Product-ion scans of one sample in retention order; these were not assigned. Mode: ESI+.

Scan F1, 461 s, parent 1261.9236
<m_z>120.0792 183.1488 204.1291 313.1832 314.1175 315.1268 326.1721 454.2317 525.2682 542.2235 631.3416 741.3369 794.3944 795.3979 907.4930 1020.5653 1091.5931 1204.6658</m_z>
<ab>37 42 36 62 93 37 100 73 45 36 51 47 90 45 57 57 49 36</ab>

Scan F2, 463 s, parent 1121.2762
<m_z>120.0815 129.1018 136.0748 183.1475 201.0681 204.1311 221.1277 286.1215 315.1280 326.1711 428.2034 591.2772 631.3406 794.4035 907.4823 1020.5607 1091.6039 1092.6077</m_z>
<ab>78 44 94 49 56 61 43 50 100 94 47 52 42 89 68 74 60 60</ab>

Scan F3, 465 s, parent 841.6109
<m_z>102.0511 110.0718 120.0802 129.1013 136.0751 167.0799 171.1129 221.1228 221.1302 231.1252 244.0912 284.1938 315.1332 326.1691 405.1779 454.2287 525.2633 631.3350</m_z>
<ab>63 39 100 80 66 47 40 39 36 38 54 94 48 44 44 44 39 42</ab>

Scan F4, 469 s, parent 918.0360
<m_z>110.0703 120.0811 129.1017 136.0757 183.1477 204.1312 211.1444 242.1489 242.1885 284.1968 285.1320 315.1287 326.1724 346.1748 525.2603 631.3323 794.4049 907.4847</m_z>
<ab>50 100 84 87 50 46 36 34 34 49 35 75 48 38 30 37 63 37</ab>

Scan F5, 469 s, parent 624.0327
<m_z>477.9894 540.0054 622.0298</m_z>
<ab>5 13 100</ab>

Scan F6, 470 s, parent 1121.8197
<m_z>120.0801 129.1015 136.0759 183.1505 217.0606 244.0942 249.1268 314.1157 315.1287 326.1688 428.2077 454.2271 525.2668 631.3441 794.3995 795.3958 907.4851 908.4813</m_z>
<ab>93 53 100 83 51 59 42 49 74 90 50 48 63 56 97 53 99 56</ab>

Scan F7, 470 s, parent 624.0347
<m_z>477.9893 540.0066 558.0133 622.0291</m_z>
<ab>6 13 4 100</ab>

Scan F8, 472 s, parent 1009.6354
<m_z>120.0807 129.1023 136.0753 156.0461 183.1474 204.1333 217.0623 244.0945 284.1981 314.1183 315.1277 326.1693 388.2580 428.2063 454.2267 525.2660 631.3436 794.4067</m_z>
<ab>62 65 100 35 56 65 49 49 52 36 58 61 42 49 35 37 34 51</ab>

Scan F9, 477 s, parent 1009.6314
<m_z>120.0804 129.1014 136.0747 204.1315 211.1448 242.1499 244.0933 284.1971 285.1315 314.1136 315.1290 326.1714 388.2536 428.2146 454.2252 525.2625 794.3931 795.4014</m_z>
<ab>70 39 81 64 34 41 42 44 35 55 32 100 36 43 61 33 39 36</ab>

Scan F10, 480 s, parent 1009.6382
<m_z>120.0797 121.0862 129.1027 136.0759 183.1482 204.1323 211.1428 242.1471 244.0952 278.1195 284.1925 315.1270 326.1714 388.2496 478.1990 794.3972 795.4028 907.5028</m_z>
<ab>85 37 47 100 43 49 48 43 62 35 39 44 56 38 35 51 38 58</ab>

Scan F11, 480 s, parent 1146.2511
<m_z>110.0739 120.0803 129.1047 175.0924 217.0868 235.1059 255.0990 273.1077 274.1114 386.1905 387.1955 515.2324 516.2383 598.2684 669.3032 670.3066 919.4820 1042.5541</m_z>
<ab>35 57 56 37 41 39 79 100 52 93 58 66 38 39 65 54 37 41</ab>

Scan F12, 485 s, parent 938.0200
<m_z>102.0541 120.0801 129.1026 173.0889 175.0888 189.0721 213.0894 219.1469 235.1073 255.0970 273.1047 317.2249 358.1997 386.1950 515.2338 598.2693 919.4778 919.9783</m_z>
<ab>55 100 38 28 32 29 37 40 31 62 49 31 36 54 35 31 41 46</ab>

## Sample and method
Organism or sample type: Homo sapiens
Acquired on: maXis
Study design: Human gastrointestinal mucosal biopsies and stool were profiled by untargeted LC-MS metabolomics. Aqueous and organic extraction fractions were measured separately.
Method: aqueous extract, maXis
Material: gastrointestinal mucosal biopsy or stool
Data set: Human dataset
